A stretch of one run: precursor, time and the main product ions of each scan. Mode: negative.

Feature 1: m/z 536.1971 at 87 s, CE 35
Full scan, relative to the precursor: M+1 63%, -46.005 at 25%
peak      ProductMz intensity
1         490.192   1000
2         384.770   428
3         358.095   955
4         225.998   748
5         148.851   336
6         94.078    330

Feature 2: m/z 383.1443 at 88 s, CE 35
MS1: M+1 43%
peak      ProductMz intensity
1         274.918   1000
2         84.938    934
3         84.009    867
4         82.990    843
5         79.940    945

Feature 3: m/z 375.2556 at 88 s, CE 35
peak      ProductMz intensity
1         260.882   744
2         155.905   521
3         102.956   1000
4         65.010    501

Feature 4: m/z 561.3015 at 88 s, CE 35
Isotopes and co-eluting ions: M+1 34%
peak      ProductMz intensity
1         537.409   833
2         308.135   863
3         229.755   941
4         103.098   1000
5         99.904    913

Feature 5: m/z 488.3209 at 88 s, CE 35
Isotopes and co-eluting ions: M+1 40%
peak      ProductMz intensity
1         418.528   146
2         280.073   134
3         193.697   123
4         182.954   134
5         173.404   1000
6         156.230   161
7         146.596   115
8         122.371   127
9         115.191   123
10        107.668   188
11        88.757    114
12        82.853    131
13        69.167    155

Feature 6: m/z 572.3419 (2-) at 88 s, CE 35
peak      ProductMz intensity
1         863.861   160
2         689.181   204
3         526.337   1000
4         480.295   382
5         288.706   123
6         274.634   151
7         260.732   156
8         185.960   118
9         182.800   117
10        173.405   934
11        173.017   119
12        147.337   141
13        147.327   199
14        147.318   359
15        147.308   456
16        147.300   198
17        147.291   165
18        147.281   111

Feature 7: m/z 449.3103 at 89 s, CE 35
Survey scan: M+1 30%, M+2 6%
peak      ProductMz intensity
1         293.328   793
2         136.105   889
3         99.098    785
4         68.030    1000

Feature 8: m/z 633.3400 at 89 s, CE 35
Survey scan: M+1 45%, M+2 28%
peak      ProductMz intensity
1         232.151   871
2         222.141   954
3         128.068   919
4         109.861   959
5         101.002   1000

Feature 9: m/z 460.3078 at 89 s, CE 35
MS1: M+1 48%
peak      ProductMz intensity
1         311.797   883
2         288.280   875
3         230.953   1000
4         214.939   911
5         95.925    936
6         70.086    835

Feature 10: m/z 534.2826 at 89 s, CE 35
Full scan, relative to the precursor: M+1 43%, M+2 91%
peak      ProductMz intensity
1         443.388   760
2         280.782   711
3         239.199   794
4         236.780   680
5         230.994   770
6         166.896   769
7         121.121   785
8         71.011    1000

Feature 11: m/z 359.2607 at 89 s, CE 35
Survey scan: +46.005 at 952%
peak      ProductMz intensity
1         331.266   1000
2         297.818   331
3         255.913   362
4         165.041   279
5         130.143   347
6         123.992   355
7         119.924   313
8         76.971    279

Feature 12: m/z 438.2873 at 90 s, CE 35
peak      ProductMz intensity
1         430.690   782
2         365.188   896
3         300.033   791
4         275.143   871
5         167.961   1000
6         166.139   782
7         151.995   763
8         141.985   763
9         78.933    721

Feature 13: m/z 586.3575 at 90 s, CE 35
peak      ProductMz intensity
1         540.353   975
2         480.295   1000
3         436.988   372
4         288.817   376
5         273.765   384
6         268.207   377
7         146.089   324
8         102.994   345
9         82.966    353

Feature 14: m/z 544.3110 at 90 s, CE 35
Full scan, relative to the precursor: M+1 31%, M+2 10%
peak      ProductMz intensity
1         499.308   1000
2         481.298   552
3         382.445   85
4         376.239   74
5         240.797   76
6         240.078   68
7         224.922   74
8         188.000   72
9         161.914   70
10        159.188   79
11        157.166   65
12        107.052   67
13        98.871    87
14        87.873    79

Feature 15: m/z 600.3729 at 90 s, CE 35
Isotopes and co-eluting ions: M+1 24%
peak      ProductMz intensity
1         554.367   902
2         500.161   1000
3         434.210   827
4         387.856   809
5         288.858   836
6         261.003   899
7         257.770   742
8         187.043   818
9         153.177   866
10        110.075   926

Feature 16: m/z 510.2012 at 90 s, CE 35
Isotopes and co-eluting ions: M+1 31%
peak      ProductMz intensity
1         314.138   549
2         195.055   403
3         193.183   54
4         160.040   1000
5         155.044   54
6         116.925   52

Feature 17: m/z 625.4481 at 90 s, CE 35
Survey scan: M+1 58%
peak      ProductMz intensity
1         581.620   482
2         447.157   463
3         405.114   441
4         326.005   472
5         316.771   363
6         310.033   497
7         299.935   433
8         293.175   961
9         286.204   452
10        236.105   1000
11        229.813   571
12        222.850   428
13        221.154   836
14        190.812   476
15        181.167   447
16        181.157   469
17        114.022   415

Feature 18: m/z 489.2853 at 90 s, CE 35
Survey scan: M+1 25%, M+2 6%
peak      ProductMz intensity
1         351.274   43
2         339.911   41
3         276.001   42
4         226.796   42
5         112.985   1000
6         68.995    349

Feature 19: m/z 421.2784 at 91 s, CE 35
peak      ProductMz intensity
1         357.283   579
2         307.940   378
3         152.174   432
4         111.950   390
5         89.024    1000

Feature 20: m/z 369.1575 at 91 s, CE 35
peak      ProductMz intensity
1         352.150   90
2         213.124   164
3         207.927   82
4         171.223   83
5         167.904   75
6         160.096   75
7         112.985   1000
8         68.995    665

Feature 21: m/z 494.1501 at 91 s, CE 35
peak      ProductMz intensity
1         471.126   1000
2         349.161   898
3         99.062    772

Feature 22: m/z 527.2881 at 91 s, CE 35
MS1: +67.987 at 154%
peak      ProductMz intensity
1         488.032   699
2         481.283   688
3         391.231   1000
4         255.285   743
5         208.896   583
6         196.215   574
7         162.818   693
8         162.021   739
9         108.864   618
10        81.086    569
11        71.046    614

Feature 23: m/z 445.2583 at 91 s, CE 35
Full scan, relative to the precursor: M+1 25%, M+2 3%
peak      ProductMz intensity
1         112.985   1000
2         68.995    374

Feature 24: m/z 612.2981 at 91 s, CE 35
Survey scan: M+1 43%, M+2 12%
peak      ProductMz intensity
1         390.080   71
2         387.971   66
3         384.179   64
4         371.242   66
5         253.045   80
6         219.201   68
7         163.849   77
8         131.088   60
9         127.988   66
10        112.985   1000
11        103.993   60

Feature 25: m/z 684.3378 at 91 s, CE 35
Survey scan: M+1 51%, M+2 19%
peak      ProductMz intensity
1         367.023   106
2         306.358   96
3         282.970   119
4         266.744   85
5         143.006   77
6         135.018   80
7         112.985   1000

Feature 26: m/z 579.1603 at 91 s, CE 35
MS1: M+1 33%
peak      ProductMz intensity
1         477.394   198
2         405.385   196
3         268.000   206
4         186.834   170
5         125.090   189
6         112.985   1000
7         104.043   163
8         93.947    168

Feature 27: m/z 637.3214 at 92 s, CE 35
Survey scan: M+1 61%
peak      ProductMz intensity
1         616.614   218
2         513.439   254
3         494.495   218
4         272.308   201
5         201.148   208
6         112.985   1000

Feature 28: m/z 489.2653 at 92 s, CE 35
peak      ProductMz intensity
1         112.985   1000
2         68.995    343

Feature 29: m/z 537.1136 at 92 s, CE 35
peak      ProductMz intensity
1         500.322   596
2         319.864   588
3         183.035   537
4         112.985   1000

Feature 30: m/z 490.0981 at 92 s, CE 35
peak      ProductMz intensity
1         351.827   76
2         152.970   70
3         149.085   77
4         122.950   71
5         122.107   70
6         112.985   1000
7         75.068    63
8         68.995    295

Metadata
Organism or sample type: Homo sapiens
Mass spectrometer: Obitrap ID-X Tribrid
Sample: material: tibial bone; clinical group: deceased body donor; decomposition stage: Skeletonised; method: HILIC, negative ESI, metabolomics; time: 790 days post-mortem
Data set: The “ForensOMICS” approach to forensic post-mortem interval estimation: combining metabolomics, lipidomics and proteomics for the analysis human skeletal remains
